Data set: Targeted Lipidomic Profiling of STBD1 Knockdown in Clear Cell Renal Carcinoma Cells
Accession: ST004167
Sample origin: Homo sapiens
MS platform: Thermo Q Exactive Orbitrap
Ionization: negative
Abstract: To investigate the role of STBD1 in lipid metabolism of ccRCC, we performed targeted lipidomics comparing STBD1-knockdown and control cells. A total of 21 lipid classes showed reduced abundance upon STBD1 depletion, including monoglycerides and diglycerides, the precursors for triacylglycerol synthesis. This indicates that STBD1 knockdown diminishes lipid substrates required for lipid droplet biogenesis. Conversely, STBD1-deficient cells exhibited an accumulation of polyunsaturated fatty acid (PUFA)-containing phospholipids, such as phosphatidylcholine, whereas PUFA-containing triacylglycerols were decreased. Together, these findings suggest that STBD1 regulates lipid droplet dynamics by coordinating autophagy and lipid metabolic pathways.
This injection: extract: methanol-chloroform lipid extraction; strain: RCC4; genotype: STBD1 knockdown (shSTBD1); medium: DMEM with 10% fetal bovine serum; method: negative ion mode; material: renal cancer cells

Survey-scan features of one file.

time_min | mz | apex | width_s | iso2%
0.39 | 271.8042 | 1.2e4 | 6 | -
0.42 | 467.9042 | 1.6e5 | 21 | -
0.42 | 229.8614 | 7.4e4 | 21 | -
0.42 | 477.9327 | 5.7e4 | 19 | -
0.42 | 365.7995 | 3.0e4 | 21 | -
0.42 | 463.8805 | 2.8e4 | 18 | -
0.42 | 219.8248 | 2.2e4 | 13 | -
0.44 | 453.8523 | 1.2e5 | 21 | -
0.44 | 244.8486 | 8.5e4 | 21 | -
0.44 | 342.9387 | 3.8e4 | 21 | -
0.44 | 226.9628 | 3.0e4 | 21 | -
0.44 | 223.8032 | 2.9e4 | 16 | -
0.44 | 316.7792 | 2.8e4 | 21 | -
0.44 | 419.7431 | 2.1e4 | 19 | -
0.44 | 267.1968 | 2.1e4 | 30 | -
0.44 | 213.0766 | 1.7e4 | 19 | -
0.44 | 225.1494 | 1.5e4 | 16 | -
0.44 | 220.8221 | 1.3e4 | 21 | -
0.47 | 303.8986 | 1.5e5 | 22 | -
0.47 | 243.9136 | 1.1e5 | 22 | -
0.47 | 441.8286 | 1.0e5 | 21 | -
0.47 | 447.8174 | 8.7e4 | 21 | -
0.47 | 342.8311 | 8.4e4 | 17 | -
0.47 | 216.8459 | 8.4e4 | 21 | -
0.47 | 271.9088 | 6.1e4 | 14 | -
0.47 | 489.7708 | 5.1e4 | 17 | -
0.47 | 218.8248 | 4.6e4 | 24 | -
0.47 | 577.8578 | 4.4e4 | 17 | -
0.47 | 591.9098 | 4.2e4 | 19 | -
0.47 | 213.8513 | 4.1e4 | 21 | -
0.47 | 267.7867 | 4.0e4 | 17 | -
0.47 | 403.8235 | 4.0e4 | 16 | -
0.47 | 301.9558 | 3.7e4 | 21 | -
0.47 | 281.7871 | 3.5e4 | 17 | -
0.47 | 375.8285 | 3.1e4 | 19 | -
0.47 | 240.8901 | 3.1e4 | 19 | -
0.47 | 480.8580 | 2.5e4 | 18 | -
0.47 | 213.9184 | 2.4e4 | 19 | -
0.47 | 571.8277 | 2.1e4 | 19 | -
0.47 | 200.8297 | 2.0e4 | 21 | -
0.47 | 294.8701 | 2.0e4 | 18 | -
0.47 | 215.0922 | 2.0e4 | 21 | -
0.47 | 211.0973 | 2.0e4 | 24 | -
0.47 | 307.7225 | 1.8e4 | 21 | -
0.47 | 241.9193 | 1.6e4 | 14 | -
0.47 | 325.8088 | 1.5e4 | 11 | -
0.47 | 258.8718 | 1.4e4 | 11 | -
0.50 | 325.7239 | 1.4e5 | 21 | 63
0.50 | 569.8275 | 1.3e5 | 17 | -
0.50 | 219.8325 | 1.1e5 | 22 | -
0.50 | 260.8990 | 1.1e5 | 21 | -
0.50 | 402.8813 | 1.0e5 | 19 | -
0.50 | 302.7830 | 8.0e4 | 17 | -
0.50 | 243.9059 | 7.1e4 | 21 | -
0.50 | 248.9677 | 6.9e4 | 17 | -
0.50 | 284.7817 | 6.8e4 | 17 | -
0.50 | 284.7895 | 4.6e4 | 19 | -
0.50 | 349.8047 | 4.0e4 | 17 | -
0.50 | 240.9113 | 3.7e4 | 21 | -
0.50 | 356.8317 | 3.6e4 | 19 | -
0.50 | 310.8418 | 3.5e4 | 17 | -
0.50 | 451.8571 | 3.3e4 | 18 | -
0.50 | 285.7808 | 3.0e4 | 10 | -
0.50 | 543.7492 | 2.9e4 | 14 | -
0.50 | 485.8112 | 2.5e4 | 14 | -
0.50 | 257.8929 | 2.4e4 | 13 | -
0.50 | 329.7182 | 2.4e4 | 17 | -
0.50 | 408.9282 | 2.0e4 | 19 | -
0.50 | 332.8432 | 1.7e4 | 19 | -
0.50 | 230.8616 | 1.6e4 | 19 | -
0.52 | 517.8011 | 1.6e5 | 16 | -
0.52 | 297.7820 | 1.6e5 | 16 | 13
0.52 | 298.7899 | 9.1e4 | 17 | -
0.52 | 386.8865 | 5.6e4 | 16 | -
0.52 | 692.8350 | 4.3e4 | 17 | -
0.52 | 295.8672 | 4.1e4 | 13 | -
0.52 | 315.7714 | 2.5e4 | 14 | -
0.52 | 323.7292 | 2.4e4 | 19 | -
0.52 | 445.9364 | 2.2e4 | 13 | -
0.52 | 387.8850 | 2.2e4 | 11 | -
0.52 | 343.8519 | 2.0e4 | 21 | -
0.52 | 285.7895 | 1.8e4 | 14 | -
0.52 | 222.8300 | 1.8e4 | 13 | -
0.52 | 328.7791 | 1.7e4 | 19 | -
0.52 | 250.3548 | 1.6e4 | 19 | -
0.52 | 489.8053 | 1.5e4 | 19 | -
0.55 | 385.8861 | 1.2e5 | 17 | -
0.55 | 277.8748 | 8.1e4 | 22 | -
0.55 | 565.8345 | 7.7e4 | 16 | -
0.55 | 293.8698 | 7.1e4 | 17 | -
0.55 | 691.8350 | 4.9e4 | 16 | -
0.55 | 455.8496 | 4.9e4 | 21 | -
0.55 | 306.9065 | 2.9e4 | 19 | -
0.55 | 515.8062 | 2.7e4 | 16 | -
0.55 | 257.8567 | 2.1e4 | 21 | -
0.55 | 275.8960 | 2.1e4 | 18 | -
0.58 | 228.8535 | 1.2e5 | 22 | -
0.58 | 469.9013 | 6.8e4 | 21 | -
0.58 | 202.8494 | 5.3e4 | 17 | -
0.58 | 399.8862 | 4.5e4 | 19 | -
0.58 | 426.8134 | 4.2e4 | 16 | -
0.58 | 279.8721 | 4.0e4 | 22 | -
0.58 | 213.8189 | 3.6e4 | 22 | -
0.58 | 200.8462 | 3.3e4 | 8 | -
0.58 | 220.8328 | 2.9e4 | 21 | -
0.58 | 302.8073 | 2.2e4 | 19 | -
0.58 | 349.9035 | 1.8e4 | 22 | -
0.58 | 376.8895 | 1.6e4 | 16 | -
0.60 | 518.8014 | 7.5e4 | 16 | -
0.60 | 570.8274 | 7.0e4 | 17 | -
0.60 | 244.9139 | 3.5e4 | 17 | -
0.60 | 256.8740 | 2.9e4 | 17 | -
0.60 | 488.8709 | 2.3e4 | 18 | -
0.60 | 363.7671 | 2.0e4 | 21 | -
0.60 | 244.9043 | 1.9e4 | 21 | -
0.60 | 245.8488 | 1.4e4 | 13 | -
0.63 | 487.7732 | 4.0e4 | 19 | -
0.63 | 203.8571 | 3.9e4 | 21 | -
0.63 | 221.8298 | 3.5e4 | 22 | -
0.63 | 229.8539 | 3.5e4 | 21 | -
0.63 | 578.8582 | 2.4e4 | 19 | -
0.63 | 324.8941 | 2.2e4 | 19 | -
0.63 | 336.8561 | 1.8e4 | 10 | -
0.66 | 400.9389 | 7.3e4 | 16 | -
0.66 | 338.9459 | 6.8e4 | 18 | -
0.66 | 215.8167 | 3.3e4 | 22 | -
0.66 | 522.9047 | 2.6e4 | 19 | -
0.66 | 361.8055 | 2.1e4 | 17 | -
0.66 | 514.9151 | 1.9e4 | 13 | -
0.71 | 241.7930 | 8.3e4 | 5 | -
0.74 | 215.8682 | 1.4e5 | 6 | -
0.74 | 202.9819 | 1.2e5 | 12 | -
0.74 | 223.8395 | 1.1e5 | 9 | -
0.74 | 265.1480 | 7.8e4 | 9 | -
0.76 | 201.0765 | 4.5e4 | 12 | -
0.79 | 203.0201 | 1.6e5 | 4 | -
0.79 | 221.0928 | 1.6e5 | 6 | -
0.79 | 214.0482 | 1.4e5 | 6 | -
0.79 | 334.0965 | 1.4e5 | 4 | -
0.79 | 216.9338 | 9.0e4 | 8 | -
0.81 | 242.0800 | 1.6e5 | 9 | -
0.81 | 588.8979 | 1.3e5 | 4 | -
0.81 | 232.0589 | 1.3e5 | 4 | -
0.81 | 360.9745 | 1.2e5 | 4 | -
0.81 | 292.9871 | 1.1e5 | 6 | -
0.81 | 257.0522 | 1.0e5 | 6 | -
0.81 | 447.1346 | 9.7e4 | 6 | -
0.81 | 285.0313 | 9.3e4 | 6 | -
0.81 | 437.1058 | 8.8e4 | 4 | -
0.81 | 498.2281 | 8.1e4 | 4 | -
0.81 | 393.1034 | 6.1e4 | 4 | -
0.81 | 319.0156 | 4.7e4 | 4 | -
0.81 | 216.0484 | 4.6e4 | 4 | -
0.81 | 638.8231 | 4.5e4 | 8 | -
0.84 | 468.8971 | 1.5e5 | 5 | -
0.84 | 400.9096 | 1.5e5 | 5 | -
0.84 | 536.8848 | 1.4e5 | 5 | -
0.84 | 310.9245 | 1.2e5 | 5 | -
0.84 | 242.0469 | 1.1e5 | 5 | -
0.84 | 604.8726 | 1.0e5 | 5 | -
0.84 | 307.1126 | 6.2e4 | 6 | -
0.84 | 322.8932 | 5.8e4 | 5 | -
0.84 | 225.1130 | 5.0e4 | 14 | -
0.84 | 449.1505 | 2.6e4 | 8 | -
0.86 | 286.9633 | 1.2e5 | 6 | -
0.86 | 244.9681 | 1.1e5 | 8 | -
0.86 | 552.8588 | 8.9e4 | 14 | -
0.86 | 620.8462 | 8.7e4 | 6 | -
0.86 | 688.8330 | 6.9e4 | 6 | -
0.86 | 400.2136 | 6.1e4 | 5 | -
0.86 | 772.7952 | 4.5e4 | 6 | -
0.86 | 259.1123 | 4.3e4 | 8 | -
0.86 | 756.8208 | 4.1e4 | 5 | -
0.89 | 704.8083 | 4.6e4 | 11 | -
0.89 | 788.7696 | 2.7e4 | 10 | -
0.92 | 223.0282 | 4.9e4 | 13 | -
0.92 | 271.0282 | 3.0e4 | 6 | -
0.92 | 804.7445 | 2.7e4 | 8 | -
0.94 | 345.1046 | 9.9e4 | 6 | -
0.94 | 321.1279 | 9.6e4 | 6 | -
0.94 | 242.9369 | 8.4e4 | 8 | -
0.94 | 584.8064 | 7.0e4 | 8 | -
0.94 | 516.8187 | 6.9e4 | 8 | -
0.94 | 227.1286 | 6.0e4 | 13 | -
0.94 | 280.9085 | 5.3e4 | 11 | -
0.94 | 273.1279 | 5.2e4 | 5 | -
0.94 | 369.2287 | 4.4e4 | 5 | -
0.94 | 408.2145 | 4.1e4 | 8 | -
0.94 | 720.7828 | 4.0e4 | 14 | -
0.94 | 736.7557 | 3.8e4 | 6 | -
0.94 | 668.7685 | 3.6e4 | 6 | -
0.94 | 600.7826 | 3.5e4 | 13 | -
0.94 | 207.1387 | 3.1e4 | 14 | -
0.94 | 533.2384 | 1.9e4 | 8 | -
0.94 | 227.1650 | 1.8e4 | 22 | -
0.97 | 264.9345 | 1.6e5 | 9 | -
0.97 | 511.1281 | 1.3e5 | 8 | -
0.97 | 473.2831 | 1.2e5 | 9 | -
0.97 | 484.8712 | 1.2e5 | 13 | -
0.97 | 348.8960 | 1.2e5 | 8 | -
0.97 | 500.8451 | 1.1e5 | 9 | -
0.97 | 377.2337 | 1.1e5 | 8 | -
0.97 | 229.1444 | 1.1e5 | 8 | -
0.97 | 253.1446 | 1.0e5 | 8 | -
0.97 | 529.1174 | 1.0e5 | 9 | -
0.97 | 903.3761 | 1.0e5 | 8 | -
0.97 | 568.8327 | 9.8e4 | 10 | -
0.97 | 311.2021 | 9.7e4 | 9 | -
0.97 | 270.2078 | 9.6e4 | 8 | -
0.97 | 432.8575 | 9.3e4 | 8 | -
0.97 | 241.1444 | 9.0e4 | 8 | -
0.97 | 329.2337 | 7.5e4 | 8 | -
0.97 | 351.2180 | 7.4e4 | 8 | -
0.97 | 209.1544 | 7.0e4 | 8 | -
0.97 | 410.2218 | 7.0e4 | 6 | -
0.97 | 375.2180 | 6.9e4 | 6 | -
0.97 | 257.1395 | 6.7e4 | 8 | -
0.97 | 325.2176 | 6.5e4 | 9 | -
0.97 | 353.2337 | 6.4e4 | 8 | -
0.97 | 364.8696 | 6.0e4 | 8 | -
0.97 | 636.8212 | 5.9e4 | 16 | -
0.97 | 395.2442 | 5.6e4 | 6 | -
0.97 | 652.7945 | 5.1e4 | 10 | -
0.97 | 267.1605 | 5.1e4 | 8 | -
0.97 | 361.2387 | 4.4e4 | 8 | -
0.97 | 490.8163 | 4.4e4 | 6 | -
0.97 | 558.8033 | 3.9e4 | 6 | -
0.97 | 448.3072 | 3.9e4 | 8 | -
0.97 | 474.8423 | 3.6e4 | 8 | -
0.97 | 546.8396 | 3.6e4 | 9 | -
0.97 | 315.2542 | 3.3e4 | 9 | -
0.97 | 309.2074 | 3.2e4 | 11 | -
0.97 | 492.8133 | 3.1e4 | 6 | -
0.97 | 327.2179 | 3.0e4 | 9 | -
0.97 | 349.2023 | 2.9e4 | 6 | -
0.97 | 269.1761 | 2.8e4 | 11 | -
0.97 | 410.8660 | 2.8e4 | 9 | -
0.97 | 422.8287 | 2.7e4 | 6 | -
0.97 | 614.8260 | 2.7e4 | 13 | -
0.97 | 710.7518 | 2.7e4 | 5 | -
0.97 | 355.2495 | 2.6e4 | 6 | -
0.97 | 297.1709 | 2.6e4 | 11 | -
0.97 | 752.7308 | 2.6e4 | 6 | -
0.97 | 269.1315 | 2.6e4 | 11 | -
0.97 | 371.2442 | 2.5e4 | 10 | -
0.97 | 311.1869 | 2.4e4 | 11 | -
0.97 | 295.1555 | 2.4e4 | 11 | -
0.97 | 323.2230 | 2.3e4 | 11 | -
0.97 | 209.1181 | 2.1e4 | 11 | -
0.97 | 285.1709 | 2.1e4 | 14 | -
0.97 | 297.2074 | 1.9e4 | 19 | -
0.97 | 299.1866 | 1.7e4 | 8 | -
0.97 | 269.1395 | 1.7e4 | 16 | -
0.97 | 338.1976 | 1.6e4 | 14 | -
0.97 | 250.9814 | 1.5e4 | 26 | -
1.00 | 416.8837 | 1.1e5 | 9 | -
1.00 | 313.2388 | 9.0e4 | 11 | -
1.00 | 892.3131 | 9.0e4 | 8 | -
1.00 | 960.3017 | 9.0e4 | 8 | -
1.00 | 297.1532 | 8.7e4 | 6 | -
1.00 | 243.1601 | 7.8e4 | 13 | -
1.00 | 223.1337 | 7.4e4 | 9 | -
1.00 | 416.2110 | 7.2e4 | 6 | -
1.00 | 238.9316 | 6.7e4 | 9 | -
1.00 | 548.0913 | 6.6e4 | 9 | -
1.00 | 642.0814 | 5.9e4 | 9 | -
1.00 | 512.1142 | 5.8e4 | 9 | -
1.00 | 412.8653 | 5.5e4 | 9 | -
1.00 | 359.2231 | 5.5e4 | 8 | -
1.00 | 311.2231 | 5.2e4 | 13 | -
1.00 | 335.2231 | 5.0e4 | 6 | -
1.00 | 355.1586 | 4.9e4 | 9 | -
1.00 | 333.2075 | 4.9e4 | 8 | -
1.00 | 285.2074 | 4.7e4 | 11 | -
1.00 | 338.8671 | 4.5e4 | 6 | -
1.00 | 344.8779 | 4.4e4 | 16 | -
1.00 | 405.2653 | 4.3e4 | 9 | -
1.00 | 452.9231 | 4.2e4 | 8 | -
1.00 | 475.1977 | 4.1e4 | 8 | -
1.00 | 211.1337 | 4.1e4 | 16 | -
1.00 | 428.8391 | 3.8e4 | 8 | -
1.00 | 349.1095 | 3.5e4 | 8 | -
1.00 | 778.0559 | 3.4e4 | 6 | -
1.00 | 325.2022 | 3.0e4 | 9 | -
1.00 | 240.8130 | 3.0e4 | 14 | -
1.00 | 339.2176 | 2.9e4 | 9 | -
1.00 | 406.8546 | 2.9e4 | 6 | -
1.00 | 255.1602 | 2.8e4 | 11 | -
1.00 | 254.9057 | 2.7e4 | 8 | -
1.00 | 478.8501 | 2.4e4 | 13 | -
1.00 | 238.8355 | 2.4e4 | 8 | -
1.00 | 340.8678 | 2.2e4 | 14 | -
1.00 | 430.3184 | 2.2e4 | 9 | -
1.00 | 359.2082 | 2.1e4 | 14 | -
1.00 | 269.1553 | 2.1e4 | 9 | -
1.00 | 215.1651 | 2.1e4 | 23 | -
1.00 | 207.9308 | 1.9e4 | 17 | -
1.00 | 402.8363 | 1.7e4 | 6 | -
1.00 | 564.8144 | 1.7e4 | 8 | -
1.00 | 251.9893 | 1.6e4 | 10 | -
1.00 | 225.1493 | 1.5e4 | 14 | -
1.02 | 372.1850 | 1.6e5 | 5 | -
1.02 | 626.1077 | 1.0e5 | 9 | -
1.02 | 333.1357 | 8.7e4 | 9 | -
1.02 | 475.1410 | 6.4e4 | 6 | -
1.02 | 328.9040 | 6.2e4 | 8 | -
1.02 | 396.8913 | 6.2e4 | 9 | -
1.02 | 242.9436 | 5.7e4 | 8 | -
1.02 | 310.9318 | 4.7e4 | 6 | -
1.02 | 394.8919 | 4.4e4 | 8 | -
1.02 | 378.9182 | 4.3e4 | 8 | -
1.02 | 377.1374 | 3.0e4 | 6 | -
1.02 | 238.8915 | 2.9e4 | 26 | -
1.02 | 421.1559 | 2.8e4 | 6 | -
1.02 | 480.8531 | 2.1e4 | 8 | -
1.02 | 462.8768 | 2.0e4 | 16 | -
1.02 | 260.9164 | 1.9e4 | 19 | -
1.02 | 530.8635 | 1.7e4 | 14 | -
1.02 | 365.1975 | 1.6e4 | 9 | -
1.02 | 463.0875 | 1.6e4 | 9 | -
1.02 | 253.1808 | 1.5e4 | 17 | -
1.02 | 247.9828 | 1.4e4 | 19 | -
1.02 | 219.0873 | 1.3e4 | 18 | -
1.05 | 421.2270 | 1.5e5 | 6 | -
1.05 | 259.9271 | 4.2e4 | 11 | -
1.05 | 213.1129 | 4.1e4 | 39 | -
1.05 | 346.8723 | 3.2e4 | 10 | -
1.05 | 409.0965 | 3.0e4 | 6 | -
1.05 | 216.9338 | 2.7e4 | 13 | -
1.05 | 299.2232 | 2.2e4 | 8 | -
1.05 | 386.8624 | 2.2e4 | 6 | -
1.05 | 373.2236 | 2.1e4 | 18 | -
1.05 | 255.1967 | 2.0e4 | 26 | -
1.05 | 362.8757 | 2.0e4 | 18 | -
1.05 | 416.1922 | 1.7e4 | 7 | -
1.05 | 666.8372 | 1.4e4 | 18 | -
1.05 | 258.8719 | 1.2e4 | 39 | -
1.08 | 338.9460 | 1.6e5 | 15 | -
1.08 | 311.1690 | 1.0e5 | 13 | -
1.08 | 212.9106 | 9.6e4 | 24 | -
1.08 | 294.9504 | 9.1e4 | 10 | -
1.08 | 223.8407 | 7.7e4 | 11 | -
1.08 | 490.1659 | 6.0e4 | 5 | -
1.08 | 239.8148 | 4.8e4 | 16 | -
1.08 | 220.8461 | 4.4e4 | 13 | -
1.08 | 256.8740 | 2.4e4 | 18 | -
1.08 | 236.8203 | 2.3e4 | 18 | -
1.08 | 538.0624 | 1.6e4 | 6 | -
1.08 | 239.0596 | 1.6e4 | 10 | -
1.10 | 326.8885 | 1.6e5 | 28 | 8
1.10 | 256.9064 | 8.4e4 | 28 | -
1.10 | 301.9558 | 7.5e4 | 6 | -
1.10 | 243.9061 | 3.9e4 | 21 | -
1.10 | 314.8676 | 2.6e4 | 15 | -
1.10 | 239.0672 | 2.1e4 | 8 | -
1.10 | 369.9432 | 1.7e4 | 13 | -
1.10 | 316.8595 | 1.6e4 | 10 | -
1.10 | 275.8960 | 1.5e4 | 6 | -
1.10 | 213.9108 | 1.3e4 | 16 | -
1.10 | 332.8338 | 1.3e4 | 6 | -
1.10 | 229.8537 | 1.2e4 | 19 | -
1.10 | 276.7123 | 1.2e4 | 11 | -
1.13 | 216.8535 | 7.9e4 | 24 | -
1.13 | 260.8991 | 4.5e4 | 26 | -
1.13 | 274.8960 | 4.2e4 | 21 | -
1.13 | 215.8167 | 2.5e4 | 23 | -
1.13 | 240.9112 | 2.4e4 | 16 | -
1.13 | 217.8538 | 2.1e4 | 23 | -
1.13 | 271.9087 | 1.5e4 | 14 | -
1.13 | 388.1557 | 1.5e4 | 8 | -
1.13 | 214.8590 | 1.4e4 | 8 | -
1.13 | 239.1652 | 1.3e4 | 39 | -
1.13 | 240.8900 | 1.2e4 | 23 | -
1.16 | 299.7766 | 1.5e5 | 14 | -
1.16 | 201.8489 | 9.3e4 | 19 | 26
1.16 | 303.8988 | 5.9e4 | 23 | -
1.16 | 300.7766 | 5.5e4 | 14 | -
1.16 | 664.0655 | 5.2e4 | 11 | -
1.16 | 415.8817 | 4.8e4 | 13 | -
1.16 | 328.8104 | 3.9e4 | 21 | -
1.16 | 301.7846 | 3.1e4 | 14 | -
1.16 | 394.2967 | 3.0e4 | 8 | -
1.16 | 385.8864 | 2.8e4 | 16 | -
1.16 | 458.0010 | 2.8e4 | 8 | -
1.16 | 297.7822 | 2.7e4 | 14 | -
1.16 | 244.8487 | 1.9e4 | 26 | -
1.16 | 510.8688 | 1.7e4 | 34 | -
1.16 | 561.9500 | 1.2e4 | 6 | -
1.18 | 215.8457 | 1.1e5 | 27 | -
1.18 | 447.9727 | 4.7e4 | 8 | -
1.18 | 234.8198 | 4.5e4 | 28 | -
1.18 | 243.9136 | 4.2e4 | 26 | -
1.18 | 298.8936 | 4.0e4 | 29 | -
1.18 | 449.9697 | 2.8e4 | 6 | -
1.18 | 401.8810 | 2.7e4 | 23 | -
1.18 | 343.8983 | 2.4e4 | 28 | -
1.18 | 437.9436 | 2.1e4 | 10 | -
1.18 | 200.8298 | 1.6e4 | 10 | -
1.18 | 586.3152 | 1.5e4 | 10 | -
1.18 | 298.7901 | 1.5e4 | 16 | -
